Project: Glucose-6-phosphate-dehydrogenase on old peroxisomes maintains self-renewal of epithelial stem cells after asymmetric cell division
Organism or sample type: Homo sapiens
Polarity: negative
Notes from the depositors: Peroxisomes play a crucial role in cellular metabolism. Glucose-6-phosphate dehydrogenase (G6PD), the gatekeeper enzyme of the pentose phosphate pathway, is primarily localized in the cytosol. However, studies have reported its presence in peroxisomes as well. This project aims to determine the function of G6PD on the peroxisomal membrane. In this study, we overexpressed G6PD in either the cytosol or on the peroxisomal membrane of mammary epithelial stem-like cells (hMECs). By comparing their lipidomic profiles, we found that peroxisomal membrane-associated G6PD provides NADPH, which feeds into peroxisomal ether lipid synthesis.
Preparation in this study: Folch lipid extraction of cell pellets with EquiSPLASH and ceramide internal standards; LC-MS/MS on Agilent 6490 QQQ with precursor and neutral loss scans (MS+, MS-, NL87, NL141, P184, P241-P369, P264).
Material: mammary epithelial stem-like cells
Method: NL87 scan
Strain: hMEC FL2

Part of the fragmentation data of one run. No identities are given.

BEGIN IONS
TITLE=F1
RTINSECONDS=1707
752.600 99
756.400 99
762.700 99
769.900 99
785.300 99
789.100 99
795.200 100
801.600 99
812.700 99
821.500 100
825.500 99
837.900 100
878.000 100
890.500 99
894.300 99
900.400 99
906.800 99
910.400 99
916.700 99
917.900 99
END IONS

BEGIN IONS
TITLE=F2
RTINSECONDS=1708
702.300 57
704.800 58
714.800 57
731.200 57
738.700 57
751.300 57
757.400 57
787.500 57
803.900 57
826.300 57
836.300 57
840.400 100
852.700 57
860.100 57
870.000 57
879.000 58
909.100 58
911.700 57
912.700 57
915.300 57
END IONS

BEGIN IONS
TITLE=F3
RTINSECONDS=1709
723.200 89
725.900 88
732.700 100
735.800 89
745.800 88
753.300 89
784.900 88
802.300 89
804.800 89
814.800 88
821.100 89
835.000 89
837.600 88
847.600 88
851.400 89
872.800 88
890.300 88
891.300 88
906.500 89
917.700 88
END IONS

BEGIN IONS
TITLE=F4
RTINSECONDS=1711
704.700 87
710.900 87
728.500 87
738.300 87
741.100 88
747.300 87
763.600 88
764.700 87
773.600 88
777.400 87
789.900 88
796.200 87
797.300 88
801.000 87
826.100 87
843.500 100
849.900 87
869.800 87
882.500 87
908.700 87
END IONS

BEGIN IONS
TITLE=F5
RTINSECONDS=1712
706.000 99
707.100 99
715.900 99
719.600 99
722.200 99
732.300 100
736.100 99
739.700 99
752.500 99
773.800 99
776.000 99
784.800 99
788.700 99
792.300 99
824.900 99
837.400 100
841.300 99
861.200 99
880.000 99
890.000 99
END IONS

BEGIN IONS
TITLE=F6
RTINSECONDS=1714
718.200 99
721.800 99
737.000 100
754.500 99
763.400 100
767.300 100
779.800 99
780.700 99
783.700 99
793.400 100
806.000 100
822.400 100
846.100 99
852.600 99
858.700 99
891.400 100
892.500 99
901.300 100
907.800 99
908.900 99
END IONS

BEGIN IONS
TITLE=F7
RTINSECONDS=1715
715.600 99
735.700 99
741.800 99
745.700 99
758.300 99
764.700 99
765.700 99
768.200 100
798.400 99
802.000 99
814.700 99
818.300 99
844.600 99
854.600 99
863.500 99
870.900 99
879.800 99
896.300 99
906.000 99
916.100 99
END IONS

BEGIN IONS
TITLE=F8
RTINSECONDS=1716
711.500 100
720.300 100
726.700 99
756.600 99
780.400 99
800.400 99
816.700 99
819.300 100
825.700 99
835.500 99
839.300 99
845.800 99
851.900 100
877.200 99
884.700 100
894.600 99
898.400 99
901.000 99
910.900 99
914.800 100
END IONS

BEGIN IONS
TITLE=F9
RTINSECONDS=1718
721.600 99
725.300 99
751.500 99
755.400 100
757.900 99
759.000 99
768.000 99
771.700 99
775.300 100
784.200 99
794.000 99
815.100 99
827.900 99
836.800 99
856.800 100
864.200 99
874.200 99
880.500 99
890.500 99
915.700 100
END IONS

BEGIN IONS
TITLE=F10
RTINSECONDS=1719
704.700 78
707.500 100
717.500 78
730.000 79
737.500 79
740.000 78
746.400 78
750.100 79
762.700 78
766.500 78
790.100 78
799.000 78
816.500 78
821.800 78
822.800 79
842.900 79
855.400 79
869.000 78
884.400 79
914.300 78
END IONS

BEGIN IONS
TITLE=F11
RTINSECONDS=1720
701.900 93
717.700 100
728.200 94
744.500 93
752.000 93
754.500 93
781.800 93
787.300 93
788.300 94
790.900 93
817.400 93
839.900 93
849.900 93
866.300 93
870.000 93
882.600 93
883.600 93
886.400 93
908.900 93
910.000 93
END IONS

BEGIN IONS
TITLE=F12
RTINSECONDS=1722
713.100 96
722.000 100
730.700 96
733.100 96
743.300 96
749.400 96
775.600 97
782.100 96
792.100 96
803.200 96
818.500 96
852.200 96
854.600 96
867.400 96
872.200 96
877.400 96
897.300 96
901.200 96
903.800 96
913.700 96
END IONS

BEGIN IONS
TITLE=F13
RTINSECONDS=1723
708.900 99
712.500 98
721.400 98
737.800 98
747.700 98
748.800 98
774.100 98
794.200 98
812.900 100
814.200 98
843.200 99
846.700 98
867.000 98
869.500 98
882.300 98
886.900 98
896.000 98
899.600 99
902.100 98
918.400 99
END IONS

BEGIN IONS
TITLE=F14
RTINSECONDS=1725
703.300 83
719.600 84
729.600 83
736.000 84
744.800 83
757.100 100
773.400 83
776.100 83
779.700 83
788.600 83
796.100 83
815.000 83
825.000 83
831.300 83
842.400 83
845.100 83
848.800 83
861.600 83
884.000 83
914.200 83
END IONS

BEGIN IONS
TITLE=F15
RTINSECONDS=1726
721.800 99
725.400 100
734.300 100
738.200 99
741.800 99
744.200 99
750.600 99
754.600 99
767.100 100
770.800 100
777.000 99
793.400 100
803.300 99
810.800 99
813.400 100
847.200 99
876.200 100
879.800 100
896.200 99
898.700 99
END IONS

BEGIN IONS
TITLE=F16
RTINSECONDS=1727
700.700 99
706.000 99
707.200 99
722.500 99
723.400 100
726.100 100
732.400 100
739.900 99
742.500 100
748.800 99
785.200 100
801.400 100
805.300 100
809.100 99
825.300 99
854.100 99
860.600 100
870.600 100
874.400 100
913.300 100
END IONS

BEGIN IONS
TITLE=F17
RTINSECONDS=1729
701.000 99
711.000 99
717.400 100
728.400 99
731.100 99
783.800 99
787.300 100
799.800 100
807.300 99
813.500 100
826.200 100
832.500 99
838.900 100
843.600 100
872.700 99
875.100 99
885.200 99
890.400 99
892.500 100
894.900 99
END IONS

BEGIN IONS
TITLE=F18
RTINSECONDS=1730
722.300 90
748.700 89
756.000 100
758.600 89
762.300 89
764.900 89
774.900 89
778.700 89
795.000 90
802.300 90
807.600 89
818.600 90
853.700 89
871.200 90
880.000 89
883.900 90
887.500 89
900.200 89
912.800 89
916.400 89
END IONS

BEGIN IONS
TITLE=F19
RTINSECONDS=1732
720.900 99
727.000 99
730.700 99
753.400 100
757.200 99
769.700 99
777.200 99
789.900 100
796.100 99
806.000 99
822.500 99
826.200 99
839.800 99
881.500 100
891.400 100
895.300 99
897.700 99
907.700 99
911.600 99
915.100 99
END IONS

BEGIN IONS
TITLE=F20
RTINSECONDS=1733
708.900 88
725.300 87
729.000 87
731.800 87
768.000 88
774.400 88
775.500 87
777.800 100
779.100 87
788.300 87
791.800 88
801.800 88
824.300 94
844.500 87
853.400 88
863.300 88
889.700 88
896.000 88
906.000 87
909.900 88
END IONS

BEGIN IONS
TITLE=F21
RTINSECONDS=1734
703.500 58
730.000 58
733.800 58
750.200 58
756.300 58
766.300 58
772.700 58
773.700 58
788.700 100
802.900 58
806.400 58
821.900 58
822.900 58
825.400 58
855.600 58
858.600 58
891.900 58
894.500 58
917.500 62
918.100 58
END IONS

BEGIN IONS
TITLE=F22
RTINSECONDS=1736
708.400 95
734.500 95
735.800 96
744.700 95
748.500 95
752.100 95
758.400 95
764.800 96
768.400 96
770.900 96
777.400 96
811.100 95
817.500 96
823.800 95
841.100 96
856.300 96
892.600 95
899.200 95
902.900 96
911.000 100
END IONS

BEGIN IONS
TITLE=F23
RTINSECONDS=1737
710.400 100
750.400 88
759.200 89
763.200 88
775.600 88
779.600 88
785.600 88
801.900 88
812.000 89
818.200 88
819.500 88
824.800 88
828.200 88
845.800 88
861.100 88
881.100 88
887.300 88
897.400 88
898.400 88
911.800 91
END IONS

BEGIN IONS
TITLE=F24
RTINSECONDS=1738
712.100 100
724.700 99
728.600 100
732.100 99
734.500 100
735.700 99
744.900 99
748.500 99
758.400 99
767.400 100
783.700 100
801.200 99
811.200 99
813.900 99
817.500 99
827.500 99
840.200 100
869.000 100
886.600 99
905.500 100
END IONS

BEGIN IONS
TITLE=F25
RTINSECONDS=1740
709.500 96
745.800 97
765.700 96
782.100 96
789.400 96
795.700 96
799.500 97
808.400 96
812.300 96
814.800 96
818.400 96
828.600 96
836.700 100
861.000 96
881.300 96
883.800 96
887.300 96
894.800 96
901.200 96
911.000 96
END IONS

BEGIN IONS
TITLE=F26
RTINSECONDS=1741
717.900 99
721.700 99
724.300 99
740.600 100
750.600 99
760.600 99
761.600 99
770.500 99
790.800 99
813.200 100
833.200 99
839.500 99
845.900 100
859.700 99
862.300 99
876.100 99
889.600 99
912.200 99
915.900 99
918.600 99
END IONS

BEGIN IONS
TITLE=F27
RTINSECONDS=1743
723.500 82
727.100 81
736.300 82
762.400 100
768.700 81
775.100 81
802.500 81
805.300 82
811.500 81
827.700 81
844.100 82
845.200 81
855.200 81
857.900 81
861.700 82
874.300 81
880.400 81
886.900 81
896.900 81
903.400 82
END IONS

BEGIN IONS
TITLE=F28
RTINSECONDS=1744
730.800 100
731.900 99
737.100 100
738.100 100
747.100 99
754.600 99
757.100 99
763.400 100
773.400 100
789.700 99
790.900 100
819.900 99
823.500 99
843.500 100
852.400 100
858.700 99
859.800 100
876.100 99
885.000 99
905.000 99
END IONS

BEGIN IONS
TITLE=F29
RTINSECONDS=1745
700.300 99
706.700 100
709.100 100
725.500 99
726.600 100
733.000 100
768.100 100
778.100 99
798.600 99
805.600 100
811.900 99
834.700 100
837.200 99
840.800 100
847.300 99
848.300 99
853.500 100
863.600 99
869.900 99
880.000 100
END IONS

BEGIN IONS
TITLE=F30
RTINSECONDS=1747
711.500 90
714.000 90
725.300 91
740.400 89
764.200 89
780.300 90
792.900 89
809.400 90
815.700 89
819.200 89
823.300 100
835.600 90
860.800 89
865.600 89
868.300 89
878.200 90
879.400 90
882.100 89
885.800 90
895.700 89
END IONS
